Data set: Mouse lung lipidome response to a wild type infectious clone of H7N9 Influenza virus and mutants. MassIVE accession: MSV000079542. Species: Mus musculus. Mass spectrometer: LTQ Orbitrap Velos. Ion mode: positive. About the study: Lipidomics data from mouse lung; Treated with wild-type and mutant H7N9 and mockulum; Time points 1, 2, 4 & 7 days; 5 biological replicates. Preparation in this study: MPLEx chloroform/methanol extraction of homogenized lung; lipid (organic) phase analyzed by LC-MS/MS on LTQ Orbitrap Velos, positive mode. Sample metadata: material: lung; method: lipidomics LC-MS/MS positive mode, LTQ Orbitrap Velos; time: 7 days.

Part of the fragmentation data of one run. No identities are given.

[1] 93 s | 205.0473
[145.1611, 9]
[163.0901, 10]
[164.0044, 100]
[177.2310, 4]
[187.0982, 17]

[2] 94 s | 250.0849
[159.1713, 6]
[174.1189, 7]
[187.1508, 4]
[192.1871, 8]
[205.0950, 43]
[205.9784, 80]
[207.0461, 100]
[232.2377, 28]
[233.1092, 6]

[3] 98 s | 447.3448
[99.0510, 7]
[141.0778, 62]
[149.0092, 17]
[287.8594, 4]
[289.1458, 100]
[307.1181, 31]
[362.1191, 6]
[402.4754, 6]
[403.1430, 5]
[411.1451, 8]
[429.2403, 11]
[430.1448, 12]
[431.1449, 61]

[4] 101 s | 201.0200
[118.9668, 10]
[125.9718, 10]
[139.9872, 8]
[140.9949, 12]
[142.0028, 48]
[157.0262, 100]
[159.0055, 35]
[159.9693, 88]
[160.0130, 27]
[170.0089, 13]
[173.9924, 13]
[175.0366, 10]
[177.9797, 28]
[185.0321, 14]

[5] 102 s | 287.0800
[97.0045, 4]
[177.0666, 100]
[205.0470, 9]
[227.0789, 10]

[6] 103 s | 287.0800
[176.9755, 100]
[205.1018, 15]
[223.0200, 5]
[225.1183, 4]
[226.9756, 39]
[269.2121, 21]
[270.3082, 8]

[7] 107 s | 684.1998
[149.0440, 32]
[167.0544, 5]
[221.0832, 41]
[225.0415, 29]
[239.0939, 16]
[281.0492, 15]
[285.0084, 20]
[299.0598, 15]
[341.0161, 79]
[355.0681, 60]
[359.0266, 100]
[400.9812, 11]
[418.9959, 10]
[429.0869, 32]

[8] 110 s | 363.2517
[99.1111, 49]
[148.9325, 24]
[205.0921, 5]
[247.0644, 100]
[265.1428, 29]
[300.0697, 5]
[305.2285, 5]
[318.3784, 4]
[345.1888, 36]
[346.2999, 7]

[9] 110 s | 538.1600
[149.0441, 96]
[151.0407, 26]
[167.0546, 20]
[223.0655, 15]
[281.0497, 62]
[282.0500, 31]
[283.0467, 65]
[299.0602, 77]
[300.0604, 37]
[301.0574, 100]
[346.9725, 34]
[361.0238, 23]
[415.0362, 16]
[417.0329, 84]

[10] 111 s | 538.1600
[281.0330, 10]
[281.9811, 6]
[283.0254, 11]
[505.0392, 39]
[520.1600, 9]
[521.1693, 100]

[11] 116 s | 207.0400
[131.1760, 4]
[151.1636, 5]
[152.0298, 11]
[163.8948, 17]
[165.1326, 12]
[166.0988, 27]
[169.1585, 6]
[171.1874, 12]
[179.1715, 11]
[189.2370, 100]
[190.0353, 9]

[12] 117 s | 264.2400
[161.0199, 2]
[191.1538, 5]
[193.1689, 38]
[264.2424, 100]

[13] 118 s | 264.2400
[173.1230, 7]
[179.1454, 19]
[191.2426, 33]
[193.2213, 37]
[200.1742, 10]
[201.0393, 8]
[205.1138, 12]
[219.1793, 31]
[219.9868, 10]
[222.1683, 18]
[222.9626, 12]
[246.2099, 100]
[247.1812, 45]
[255.7780, 11]

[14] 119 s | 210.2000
[123.0824, 4]
[139.0933, 14]
[140.1032, 7]
[150.0564, 17]
[154.0057, 5]
[165.1225, 100]
[166.1003, 8]
[167.2126, 10]
[192.1385, 16]
[193.1764, 18]

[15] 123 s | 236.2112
[131.0803, 8]
[134.1462, 18]
[135.1415, 6]
[149.1588, 11]
[150.9971, 8]
[159.1947, 43]
[163.0386, 9]
[191.1341, 55]
[192.1668, 46]
[193.9756, 17]
[195.0459, 100]
[195.9735, 21]
[218.1357, 93]
[219.1573, 67]

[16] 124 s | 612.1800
[149.0441, 22]
[221.0833, 33]
[239.0939, 13]
[281.0499, 12]
[285.0085, 23]
[286.0085, 12]
[287.0056, 22]
[299.0610, 19]
[301.0574, 13]
[355.0682, 64]
[356.0686, 31]
[357.0659, 100]
[402.9800, 13]
[417.0342, 14]

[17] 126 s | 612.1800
[283.0727, 4]
[355.0273, 64]
[356.0486, 34]
[357.0008, 100]
[371.0997, 5]
[427.4185, 6]
[567.2259, 4]
[579.2485, 9]
[594.4884, 8]
[595.1939, 9]

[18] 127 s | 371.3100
[129.0048, 26]
[147.0608, 31]
[195.0545, 6]
[241.1255, 31]
[259.1837, 100]
[311.1528, 6]
[327.1269, 4]
[329.0373, 28]
[330.1103, 5]
[353.2061, 15]
[355.1144, 14]

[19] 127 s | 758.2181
[149.0440, 73]
[184.0721, 14]
[221.0834, 45]
[225.0422, 37]
[239.0946, 17]
[281.0499, 82]
[285.0089, 15]
[299.0605, 100]
[341.0174, 53]
[344.9751, 25]
[355.0696, 38]
[359.0272, 78]
[415.0341, 43]
[429.0868, 18]

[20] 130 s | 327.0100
[98.9838, 100]
[174.9913, 15]
[233.0352, 5]

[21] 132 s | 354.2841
[103.0547, 100]
[175.1091, 81]
[267.0614, 11]
[281.2564, 5]
[283.0901, 11]
[291.3644, 5]
[309.1544, 14]
[336.3273, 13]
[337.2136, 39]
[338.0535, 6]

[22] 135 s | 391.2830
[113.0700, 32]
[148.9623, 98]
[166.9510, 22]
[261.0851, 29]
[279.0852, 100]
[373.2226, 5]

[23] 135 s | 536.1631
[147.0649, 4]
[149.0441, 59]
[167.0545, 11]
[221.0833, 12]
[223.0622, 10]
[239.0935, 6]
[281.0498, 84]
[299.0603, 100]
[326.9635, 7]
[341.0162, 9]
[344.9745, 24]
[359.0269, 18]
[415.0346, 45]

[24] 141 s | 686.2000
[221.1322, 6]
[340.9730, 9]
[342.1508, 7]
[343.0003, 10]
[355.1426, 10]
[355.9881, 8]
[357.0511, 12]
[371.1373, 5]
[429.0866, 42]
[430.1100, 39]
[431.0722, 100]
[625.9831, 5]
[668.0435, 8]
[668.9212, 8]

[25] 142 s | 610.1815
[149.0442, 16]
[221.0832, 25]
[239.0938, 13]
[281.0499, 15]
[285.0084, 29]
[299.0602, 18]
[344.9752, 5]
[355.0683, 100]
[400.9829, 11]
[415.0344, 11]
[418.9932, 7]
[425.3251, 8]

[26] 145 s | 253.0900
[139.1459, 7]
[171.0959, 6]
[175.0866, 6]
[177.1257, 4]
[195.0638, 20]
[197.1881, 10]
[209.1640, 21]
[211.1107, 18]
[217.2398, 14]
[235.1817, 100]
[236.0979, 5]

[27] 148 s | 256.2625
[140.8784, 27]
[165.0710, 13]
[185.1695, 15]
[195.9988, 13]
[199.2122, 12]
[211.1490, 17]
[213.1772, 18]
[214.9124, 30]
[215.8605, 36]
[220.2003, 89]
[221.1354, 12]
[238.1753, 100]
[239.2802, 100]
[240.2191, 10]

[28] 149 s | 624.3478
[221.1408, 9]
[295.1853, 13]
[369.0547, 16]
[439.3675, 100]
[573.3793, 4]
[579.1327, 5]
[606.3462, 81]
[607.2881, 23]

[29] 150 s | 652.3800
[467.4607, 98]
[565.2808, 5]
[617.2219, 5]
[634.4445, 100]
[635.4551, 12]

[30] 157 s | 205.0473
[81.0957, 4]
[132.9830, 8]
[135.1453, 14]
[142.1703, 6]
[144.9336, 40]
[147.1462, 5]
[149.0474, 21]
[161.0946, 18]
[163.1814, 7]
[164.0272, 100]
[164.9142, 4]
[187.2384, 23]
[188.1392, 19]

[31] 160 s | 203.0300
[142.1090, 25]
[150.0196, 4]
[159.0378, 4]
[161.1379, 4]
[161.9512, 100]
[175.1219, 6]
[185.1034, 11]
[186.1953, 11]

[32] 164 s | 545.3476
[400.2062, 14]
[447.2229, 19]
[463.3482, 15]
[464.4064, 31]
[482.3451, 65]
[488.2802, 18]
[489.2050, 26]
[499.3989, 13]
[500.3791, 75]
[510.2621, 19]
[513.2637, 36]
[526.7028, 47]
[527.5267, 100]
[528.4099, 40]

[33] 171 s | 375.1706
[263.0457, 51]
[319.1083, 100]
[375.1707, 53]

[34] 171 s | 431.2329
[98.9838, 5]
[263.0453, 12]
[319.1080, 61]
[375.1704, 100]

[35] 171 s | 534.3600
[320.1118, 13]
[321.1135, 7]
[375.1703, 16]
[376.1735, 81]
[377.1766, 100]
[432.2349, 12]
[433.2382, 36]
[489.3025, 5]

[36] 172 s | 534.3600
[432.2704, 15]
[433.2557, 21]
[487.3952, 5]
[488.3646, 51]
[489.3016, 100]
[490.0686, 6]

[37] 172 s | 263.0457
[130.0003, 6]
[149.1658, 7]
[163.0820, 8]
[199.0256, 7]
[203.1034, 11]
[204.1238, 5]
[207.1477, 8]
[217.2024, 14]
[220.0544, 6]
[221.1006, 9]
[235.0351, 13]
[236.0820, 10]
[244.1994, 6]
[245.1649, 100]

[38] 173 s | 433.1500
[215.0711, 10]
[223.0058, 8]
[244.9529, 10]
[279.0345, 24]
[321.0150, 25]
[335.1574, 19]
[376.1714, 10]
[377.1054, 100]
[415.2852, 5]

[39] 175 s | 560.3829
[361.2646, 12]
[388.2890, 10]
[417.2668, 7]
[431.2538, 19]
[435.4414, 10]
[479.3359, 11]
[487.2404, 100]
[497.3343, 31]
[502.2370, 8]
[515.4052, 25]
[525.3585, 12]
[542.3106, 52]
[543.3057, 24]
[551.7864, 8]

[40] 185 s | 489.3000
[320.1117, 7]
[321.1125, 9]
[375.1678, 11]
[376.1742, 51]
[377.1767, 100]
[432.2345, 5]
[433.2383, 25]

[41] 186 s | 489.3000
[376.1889, 7]
[377.1503, 10]
[432.2625, 25]
[433.2446, 100]
[471.3011, 15]
[472.3141, 7]
[480.6523, 5]

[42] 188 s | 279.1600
[149.0032, 23]
[205.0284, 100]
[243.2057, 5]
[261.1667, 30]

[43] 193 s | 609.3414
[355.0740, 23]
[487.2331, 40]
[591.2880, 22]
[592.3590, 100]

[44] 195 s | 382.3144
[102.9976, 100]
[175.0378, 57]
[319.2569, 5]
[322.2419, 7]
[324.2507, 5]
[336.2257, 9]
[337.1646, 45]
[340.6568, 5]
[346.2989, 7]
[347.2829, 7]
[364.2481, 79]
[365.2332, 33]

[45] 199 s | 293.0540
[124.0845, 16]
[128.9691, 14]
[196.9588, 31]
[202.8888, 14]
[208.1767, 15]
[210.9787, 53]
[215.0014, 67]
[222.1762, 27]
[227.0730, 20]
[233.2026, 17]
[236.2009, 15]
[249.2533, 17]
[260.9334, 79]
[275.1049, 100]

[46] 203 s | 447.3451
[99.0229, 10]
[141.1005, 78]
[148.9739, 9]
[269.0399, 8]
[272.1006, 14]
[289.1927, 93]
[299.0075, 12]
[307.1365, 40]
[364.9962, 100]
[365.9993, 14]
[402.8544, 26]
[415.0056, 10]
[429.3437, 22]
[431.1411, 71]

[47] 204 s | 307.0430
[144.9266, 7]
[160.9005, 18]
[174.0378, 8]
[175.0009, 100]
[176.8741, 5]
[209.0393, 6]
[264.0841, 89]
[307.0426, 74]

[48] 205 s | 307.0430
[174.9630, 85]
[225.0225, 14]
[247.0136, 13]
[264.0677, 100]
[289.2238, 14]

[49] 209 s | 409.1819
[251.1031, 23]
[281.0850, 26]
[309.9034, 29]
[310.8947, 87]
[311.7849, 61]
[313.0956, 32]
[326.9349, 65]
[338.1005, 24]
[348.7771, 36]
[364.2160, 35]
[365.8365, 36]
[376.8603, 24]
[391.1506, 100]
[391.9728, 70]

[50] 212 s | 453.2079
[136.9390, 22]
[274.9189, 44]
[277.0659, 64]
[350.0885, 24]
[371.0043, 23]
[391.2234, 22]
[392.9990, 100]
[394.0004, 38]
[395.0958, 29]
[408.8848, 30]
[411.2378, 69]
[421.2975, 47]
[435.2615, 84]
[444.4580, 26]

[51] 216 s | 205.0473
[121.1005, 4]
[132.9304, 9]
[145.0103, 51]
[146.0955, 13]
[149.0249, 6]
[159.0844, 5]
[161.0772, 5]
[163.8432, 100]
[172.9727, 12]
[187.1832, 16]
[188.0848, 19]

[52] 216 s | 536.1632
[149.0443, 56]
[167.0547, 11]
[221.0836, 13]
[223.0624, 12]
[239.0940, 6]
[281.0501, 81]
[299.0608, 100]
[326.9638, 6]
[341.0167, 10]
[344.9751, 24]
[359.0271, 15]
[415.0352, 45]

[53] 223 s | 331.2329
[185.0729, 100]
[187.0569, 9]
[199.0855, 19]
[256.1631, 13]
[274.1231, 7]

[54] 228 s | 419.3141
[127.0565, 70]
[148.9903, 20]
[275.1049, 100]
[293.1154, 48]
[320.2444, 26]
[321.1438, 5]
[374.2498, 7]
[375.2987, 5]
[383.2704, 7]
[387.1350, 7]
[401.3198, 22]
[402.2325, 19]
[410.7919, 9]
[419.3099, 4]

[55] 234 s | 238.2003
[167.1367, 11]
[193.0956, 100]
[193.9196, 8]
[196.0317, 5]
[220.2238, 16]

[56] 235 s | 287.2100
[149.1192, 3]
[155.1171, 9]
[177.0666, 82]
[255.1804, 11]
[287.2068, 100]

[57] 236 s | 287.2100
[148.9530, 7]
[176.9863, 100]
[178.0188, 8]
[184.2318, 29]
[187.1626, 7]
[205.1007, 5]
[224.8267, 7]
[227.0198, 13]
[241.2688, 10]
[242.1135, 12]
[251.9216, 5]
[255.0829, 52]
[269.0329, 32]
[270.2048, 31]

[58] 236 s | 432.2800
[98.9838, 100]
[133.0853, 35]
[177.1118, 6]
[208.9522, 9]
[210.9488, 13]

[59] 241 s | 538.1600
[149.0442, 89]
[151.0406, 23]
[167.0545, 20]
[221.0822, 14]
[281.0501, 60]
[282.0504, 31]
[283.0472, 80]
[299.0600, 81]
[300.0609, 35]
[301.0576, 100]
[343.0153, 17]
[346.9729, 29]
[361.0241, 15]
[417.0329, 80]

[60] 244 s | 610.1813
[149.0443, 20]
[221.0832, 26]
[222.0834, 14]
[239.0938, 10]
[281.0498, 13]
[285.0085, 29]
[286.0082, 19]
[299.0602, 19]
[300.0617, 13]
[355.0685, 65]
[356.0690, 100]
[401.9842, 8]
[416.0351, 12]
[426.3268, 11]

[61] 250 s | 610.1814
[149.0441, 15]
[167.0542, 4]
[221.0831, 27]
[239.0938, 12]
[266.9975, 5]
[281.0500, 14]
[285.0081, 31]
[299.0602, 19]
[355.0681, 100]
[400.9824, 12]
[415.0348, 10]
[418.9933, 7]
[425.3236, 11]

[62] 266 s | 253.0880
[97.0808, 4]
[111.1369, 5]
[139.0756, 4]
[169.1197, 6]
[193.0591, 7]
[194.9878, 19]
[197.1224, 9]
[207.1559, 14]
[209.0320, 8]
[211.0535, 13]
[217.2196, 16]
[226.1612, 4]
[235.1993, 100]
[236.0513, 8]

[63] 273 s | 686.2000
[341.0252, 14]
[341.9693, 6]
[343.0541, 11]
[355.0135, 21]
[356.1249, 6]
[357.1370, 23]
[429.0971, 52]
[430.0771, 38]
[431.0339, 100]
[501.3038, 10]
[544.3852, 5]
[667.7972, 5]
[668.5574, 10]

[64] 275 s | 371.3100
[111.0909, 6]
[128.9760, 40]
[146.9056, 30]
[241.0170, 45]
[259.1191, 100]
[268.2630, 13]
[295.0570, 5]
[313.0967, 4]
[326.1207, 5]
[329.0432, 28]
[330.0043, 6]
[353.1822, 21]
[354.1198, 9]
[354.9794, 24]

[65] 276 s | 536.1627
[149.0443, 52]
[167.0547, 13]
[221.0832, 12]
[223.0628, 10]
[239.0936, 5]
[281.0500, 78]
[299.0607, 100]
[326.9648, 5]
[341.0164, 9]
[344.9749, 21]
[359.0273, 16]
[415.0350, 45]

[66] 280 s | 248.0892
[145.0163, 4]
[154.0639, 5]
[162.8577, 4]
[188.1393, 9]
[192.1011, 7]
[204.0725, 49]
[205.0780, 100]
[221.2610, 4]
[230.2316, 21]
[231.1374, 14]

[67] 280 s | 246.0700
[158.0214, 7]
[186.0525, 15]
[201.0157, 10]
[203.0314, 100]
[246.0735, 67]

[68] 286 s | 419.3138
[85.0742, 18]
[127.0114, 75]
[148.8975, 15]
[275.0135, 100]
[293.1856, 39]
[346.3502, 4]
[356.1389, 12]
[373.4055, 5]
[374.1942, 6]
[375.2428, 5]
[382.7780, 6]
[389.2739, 4]
[401.1596, 34]
[402.0713, 22]

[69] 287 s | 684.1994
[149.0442, 28]
[167.0544, 6]
[221.0831, 36]
[225.0417, 31]
[239.0930, 16]
[281.0502, 14]
[285.0080, 18]
[299.0604, 14]
[341.0162, 65]
[355.0682, 59]
[359.0268, 100]
[400.9836, 11]
[418.9919, 8]
[429.0860, 35]

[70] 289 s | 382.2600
[103.0938, 100]
[161.1637, 26]
[175.0988, 54]
[250.1277, 9]
[257.2821, 11]
[305.1445, 10]
[322.1302, 13]
[323.1950, 10]
[337.2438, 72]
[338.3069, 16]
[346.3549, 11]
[347.2344, 41]
[364.2052, 62]
[365.1633, 28]

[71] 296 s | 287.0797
[177.0100, 100]
[189.1284, 5]
[227.1622, 15]
[245.3087, 5]
[269.2253, 24]
[270.1320, 14]

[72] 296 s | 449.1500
[260.9911, 21]
[337.0224, 55]
[393.0846, 100]
[449.1464, 19]

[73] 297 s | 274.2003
[201.0157, 15]
[203.0314, 100]
[214.0836, 9]

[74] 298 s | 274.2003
[202.9643, 100]
[214.1227, 4]
[229.1497, 11]
[231.0019, 6]
[256.2762, 5]
[257.0835, 15]

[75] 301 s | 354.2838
[103.0592, 100]
[175.1122, 71]
[309.2351, 15]
[336.2949, 15]
[337.2570, 38]

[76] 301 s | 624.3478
[99.0436, 10]
[149.0439, 16]
[173.0793, 9]
[221.0831, 52]
[225.0419, 30]
[239.0929, 12]
[281.0496, 11]
[290.2651, 7]
[295.0983, 7]
[299.0604, 14]
[317.9923, 7]
[395.3145, 10]
[439.3398, 100]
[518.0682, 7]

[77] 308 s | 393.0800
[95.0852, 4]
[109.1007, 3]
[155.0095, 32]
[337.0223, 69]
[393.0847, 100]

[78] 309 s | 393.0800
[113.1174, 11]
[149.0453, 17]
[150.0366, 9]
[154.8472, 84]
[278.3184, 7]
[280.1629, 16]
[281.2085, 17]
[305.0927, 8]
[330.2339, 19]
[331.3130, 10]
[335.2481, 12]
[337.0114, 100]
[374.3832, 9]
[375.2332, 61]

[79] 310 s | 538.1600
[149.0442, 90]
[151.0407, 21]
[167.0548, 19]
[281.0498, 55]
[282.0498, 27]
[283.0470, 71]
[299.0606, 84]
[300.0608, 37]
[301.0576, 100]
[343.0156, 13]
[346.9717, 29]
[361.0241, 16]
[416.0358, 14]
[417.0334, 72]

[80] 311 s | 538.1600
[280.9860, 10]
[281.9618, 6]
[282.9706, 10]
[505.1215, 41]
[520.1969, 12]
[521.1382, 100]

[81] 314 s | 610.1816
[149.0442, 23]
[167.0544, 5]
[221.0832, 30]
[239.0938, 18]
[266.9979, 6]
[281.0498, 18]
[285.0084, 42]
[299.0604, 23]
[344.9745, 8]
[355.0682, 100]
[400.9829, 14]
[415.0354, 10]
[418.9945, 7]
[425.3245, 15]

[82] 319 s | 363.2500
[148.9619, 18]
[247.0442, 100]
[265.1898, 21]
[279.3102, 4]
[281.0474, 5]
[300.2946, 7]
[305.1983, 5]
[318.2165, 8]
[327.3890, 11]
[331.2383, 9]
[345.1768, 52]
[346.1744, 17]

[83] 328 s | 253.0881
[127.0788, 6]
[135.0573, 4]
[165.1448, 6]
[176.9442, 5]
[178.9117, 5]
[193.1198, 5]
[195.1096, 19]
[207.2087, 8]
[209.1612, 6]
[211.0212, 8]
[217.1652, 17]
[225.9034, 5]
[235.2493, 100]
[236.2069, 7]

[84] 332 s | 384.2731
[85.0250, 40]
[103.0427, 47]
[145.0033, 25]
[163.1454, 100]
[175.0854, 35]
[181.1159, 38]
[187.0570, 39]
[205.1643, 40]
[223.1490, 28]
[325.1389, 60]
[337.2450, 48]
[339.2111, 59]
[366.1034, 35]
[367.2045, 40]

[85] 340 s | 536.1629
[149.0442, 56]
[167.0546, 12]
[221.0834, 13]
[223.0622, 9]
[225.0419, 4]
[239.0935, 5]
[281.0499, 81]
[299.0604, 100]
[326.9646, 6]
[341.0165, 10]
[344.9748, 25]
[359.0274, 17]
[415.0349, 48]

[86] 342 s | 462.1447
[113.0828, 4]
[381.2481, 4]
[399.3201, 12]
[417.3633, 7]
[443.4474, 6]
[444.3309, 21]
[445.1234, 100]

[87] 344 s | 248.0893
[188.0781, 10]
[203.0322, 8]
[204.0639, 34]
[205.0440, 100]
[230.1585, 6]
[231.0871, 10]

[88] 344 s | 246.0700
[158.0215, 7]
[186.0527, 14]
[201.0159, 9]
[203.0314, 100]
[246.0735, 63]

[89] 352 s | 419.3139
[127.0137, 61]
[149.0132, 17]
[265.2780, 6]
[275.0440, 100]
[293.2141, 37]
[297.9557, 5]
[356.3177, 5]
[359.0242, 5]
[374.3085, 8]
[401.1416, 27]
[402.1265, 11]

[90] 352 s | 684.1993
[149.0441, 31]
[167.0550, 7]
[221.0831, 36]
[223.0616, 6]
[225.0416, 31]
[239.0934, 17]
[281.0492, 12]
[285.0079, 18]
[299.0604, 17]
[341.0161, 66]
[355.0678, 57]
[359.0268, 100]
[400.9824, 8]
[429.0863, 35]

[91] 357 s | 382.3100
[103.0251, 100]
[175.1095, 69]
[308.3306, 9]
[319.2767, 14]
[322.1250, 13]
[323.1351, 8]
[324.2667, 8]
[336.6548, 13]
[337.3219, 45]
[338.0359, 15]
[347.3013, 9]
[350.2419, 12]
[364.2610, 53]
[365.3454, 29]
